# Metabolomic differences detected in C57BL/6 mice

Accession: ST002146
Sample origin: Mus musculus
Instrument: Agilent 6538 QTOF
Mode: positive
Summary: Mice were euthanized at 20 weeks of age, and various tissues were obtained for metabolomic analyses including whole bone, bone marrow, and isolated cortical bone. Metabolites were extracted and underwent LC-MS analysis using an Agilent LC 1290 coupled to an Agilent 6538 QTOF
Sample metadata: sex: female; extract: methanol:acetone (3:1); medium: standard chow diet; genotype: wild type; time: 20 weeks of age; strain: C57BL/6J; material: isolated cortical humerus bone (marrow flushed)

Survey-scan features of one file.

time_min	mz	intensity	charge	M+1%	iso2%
2.18	1168.737	1.8e3	-	-	-
2.18	142.119	1.8e3	-	-	-
2.18	353.112	1.7e3	-	-	-
2.18	335.165	1.6e3	-	-	-
2.18	456.918	1.5e3	-	-	-
2.18	1236.725	1.5e3	-	-	-
2.18	190.155	1.4e3	-	-	-
2.20	540.878	5.2e3	-	-	-
2.20	284.290	4.9e3	-	-	-
2.20	532.355	3.5e3	-	-	-
2.20	421.232	2.5e3	-	-	-
2.20	113.105	2.1e3	-	-	-
2.20	376.937	1.9e3	-	-	-
2.20	919.534	1.8e3	-	-	-
2.20	360.357	1.7e3	-	-	-
2.23	540.887	5.9e3	-	-	-
2.23	336.918	5.5e3	-	-	-
2.23	957.527	5.3e3	1	46	-
2.23	420.875	5.3e3	-	-	-
2.23	472.898	5.2e3	-	-	-
2.23	1110.772	3.7e3	-	-	-
2.23	110.053	3.0e3	-	-	-
2.23	310.303	2.6e3	-	-	-
2.23	304.292	2.4e3	-	-	-
2.23	266.193	2.3e3	-	-	-
2.23	240.171	2.1e3	-	-	-
2.23	1016.787	2.0e3	-	-	-
2.23	467.799	1.9e3	-	-	-
2.25	517.218	5.5e3	-	-	-
2.25	127.118	4.2e3	-	-	-
2.25	992.608	3.0e3	-	-	-
2.25	240.963	2.4e3	-	-	-
2.25	252.965	2.1e3	-	-	-
2.25	431.913	2.0e3	-	-	-
2.25	171.068	1.7e3	-	-	-
2.25	111.088	1.7e3	-	-	-
2.25	242.277	1.6e3	-	-	-
2.25	907.820	1.4e3	-	-	-
2.27	172.130	5.7e3	-	-	-
2.27	991.792	4.6e3	-	-	-
2.27	420.882	4.4e3	-	-	-
2.27	508.295	4.2e3	-	-	-
2.27	282.271	3.3e3	-	-	-
2.27	157.140	2.9e3	-	-	-
2.27	132.099	2.8e3	-	-	-
2.27	116.988	2.0e3	-	-	-
2.27	140.103	1.9e3	-	-	-
2.27	642.327	1.6e3	-	-	-
2.27	1117.742	1.5e3	-	-	-
2.27	643.897	1.4e3	-	-	-
2.27	788.837	1.4e3	-	-	-
2.27	347.164	1.2e3	-	-	-
2.27	1051.808	1.1e3	-	-	-
2.29	232.149	5.8e3	-	-	-
2.29	336.925	5.3e3	-	-	-
2.29	198.125	5.3e3	-	-	-
2.29	282.277	4.5e3	-	-	-
2.29	254.244	3.7e3	-	-	-
2.29	182.113	3.5e3	-	-	-
2.29	324.322	1.8e3	-	-	-
2.29	1101.765	1.7e3	-	-	-
2.29	379.188	1.7e3	-	-	-
2.29	888.814	1.4e3	-	-	-
2.29	582.361	1.3e3	-	-	-
2.32	184.089	6.0e3	-	-	-
2.32	371.159	4.0e3	-	-	-
2.32	178.140	3.6e3	-	-	-
2.32	146.115	3.5e3	-	-	-
2.32	314.187	3.4e3	-	-	-
2.32	371.943	2.3e3	-	-	-
2.32	117.109	2.2e3	-	-	-
2.32	218.170	2.2e3	-	-	-
2.32	353.910	2.1e3	-	-	-
2.32	412.237	1.8e3	-	-	-
2.32	338.337	1.8e3	-	-	-
2.32	922.809	1.7e3	-	-	-
2.32	185.162	1.7e3	-	-	-
2.32	449.286	1.7e3	-	-	-
2.32	519.340	1.7e3	-	-	-
2.32	1253.710	1.6e3	-	-	-
2.32	492.295	1.6e3	-	-	-
2.34	345.145	6.3e3	-	-	-
2.34	532.347	3.2e3	-	-	-
2.34	233.061	3.1e3	-	-	-
2.34	296.289	2.5e3	-	-	-
2.34	965.786	2.3e3	-	-	-
2.34	1134.728	1.8e3	1	78	-
2.34	786.826	1.7e3	-	-	-
2.34	1033.775	1.7e3	-	-	-
2.34	735.830	1.5e3	-	-	-
2.36	268.257	3.1e3	-	-	-
2.36	1093.758	2.9e3	-	-	-
2.36	567.294	2.7e3	-	-	-
2.36	897.804	2.7e3	-	-	-
2.36	965.799	2.3e3	-	-	-
2.36	982.781	1.9e3	-	-	-
2.36	1331.725	1.8e3	-	-	-
2.36	942.627	1.8e3	-	-	-
2.36	1382.710	1.5e3	-	-	-
2.36	514.303	1.2e3	-	-	-
2.36	1023.747	1.1e3	-	-	-
2.38	482.803	5.8e3	2	51	-
2.38	625.854	5.5e3	-	-	-
2.38	489.813	5.0e3	-	-	-
2.38	641.331	5.0e3	2	60	-
2.38	777.808	3.9e3	1	52	-
2.38	1127.763	3.2e3	-	-	-
2.38	1212.743	3.0e3	-	-	-
2.38	829.814	2.4e3	-	-	-
2.38	352.185	2.3e3	-	-	-
2.38	263.200	2.1e3	-	-	-
2.38	163.125	1.7e3	-	-	-
2.38	168.097	1.7e3	-	-	-
2.38	1007.773	1.7e3	-	-	-
2.38	1000.664	1.2e3	-	-	-
2.41	557.874	4.6e3	-	-	-
2.41	693.843	4.5e3	-	-	-
2.41	1008.784	4.4e3	-	-	-
2.41	467.287	3.9e3	-	-	-
2.41	1059.776	3.7e3	-	-	-
2.41	573.324	3.6e3	-	-	-
2.41	761.829	3.6e3	-	-	-
2.41	845.790	3.4e3	-	-	-
2.41	777.799	3.3e3	-	-	-
2.41	505.852	3.1e3	-	-	-
2.41	913.777	3.1e3	-	-	-
2.41	1195.750	2.9e3	-	-	-
2.41	1001.554	2.7e3	1	52	-
2.41	1161.742	2.7e3	-	-	-
2.41	1144.751	2.6e3	-	-	-
2.41	496.819	2.6e3	2	92	-
2.41	1280.726	2.6e3	-	-	-
2.41	803.823	2.1e3	-	-	-
2.41	1118.760	1.7e3	-	-	-
2.41	1365.700	1.7e3	-	-	-
2.41	1484.691	1.5e3	-	-	-
2.41	1314.716	1.5e3	-	-	-
2.41	1084.774	1.4e3	-	-	-
2.41	1433.691	1.3e3	-	-	-
2.41	1075.768	1.2e3	-	-	-
2.43	872.807	6.1e3	-	-	-
2.43	940.793	5.2e3	-	-	-
2.43	551.305	5.1e3	-	-	-
2.43	203.051	4.2e3	-	-	-
2.43	1076.767	4.1e3	-	-	-
2.43	573.840	3.7e3	-	-	-
2.43	561.239	3.6e3	-	-	-
2.43	259.086	3.5e3	-	-	-
2.43	501.801	3.4e3	-	-	-
2.43	189.067	3.3e3	-	-	-
2.43	709.819	3.3e3	-	-	-
2.43	710.839	2.8e3	-	-	-
2.43	496.827	2.3e3	-	-	-
2.43	981.764	2.2e3	-	-	-
2.43	1348.715	1.9e3	-	-	-
2.43	939.788	1.6e3	-	-	-
2.43	1202.715	1.6e3	-	-	-
2.43	1169.743	1.6e3	-	-	-
2.43	1050.768	1.5e3	-	-	-
2.43	1083.734	1.5e3	-	-	-
2.43	1416.703	1.4e3	-	-	-
2.43	228.954	1.4e3	-	-	-
2.43	1186.733	1.2e3	-	-	-
2.45	144.977	5.4e3	-	-	-
2.45	886.568	4.5e3	-	-	-
2.45	489.882	4.2e3	-	-	-
2.45	490.314	4.0e3	-	-	-
2.45	437.867	3.4e3	-	-	-
2.45	133.956	3.0e3	-	-	-
2.45	710.829	3.0e3	-	-	-
2.45	862.780	2.6e3	-	-	-
2.45	658.817	2.4e3	-	-	-
2.45	998.758	2.3e3	-	-	-
2.45	871.805	2.1e3	-	-	-
2.45	353.917	2.1e3	-	-	-
2.45	930.766	2.1e3	-	-	-
2.45	1066.739	2.1e3	-	-	-
2.45	846.805	2.0e3	-	-	-
2.45	1297.715	1.7e3	-	-	-
2.45	121.964	1.6e3	-	-	-
2.45	1151.717	1.3e3	-	-	-
2.48	311.923	5.2e3	-	-	-
2.48	753.826	4.7e3	-	-	-
2.48	421.896	3.2e3	-	-	-
2.48	726.802	2.6e3	-	-	-
2.48	794.796	2.5e3	-	-	-
2.48	1229.727	2.2e3	-	-	-
2.48	914.797	2.0e3	-	-	-
2.48	880.609	1.8e3	-	-	-
2.48	947.748	1.8e3	-	-	-
2.48	888.786	1.8e3	-	-	-
2.48	1263.716	1.7e3	-	-	-
2.48	931.785	1.5e3	-	-	-
2.48	199.125	1.5e3	-	-	-
2.48	1109.736	1.4e3	-	-	-
2.48	1032.747	1.3e3	-	-	-
2.48	922.790	1.2e3	-	-	-
2.50	164.139	6.2e3	-	-	-
2.50	668.844	6.0e3	-	-	-
2.50	821.808	4.8e3	-	-	-
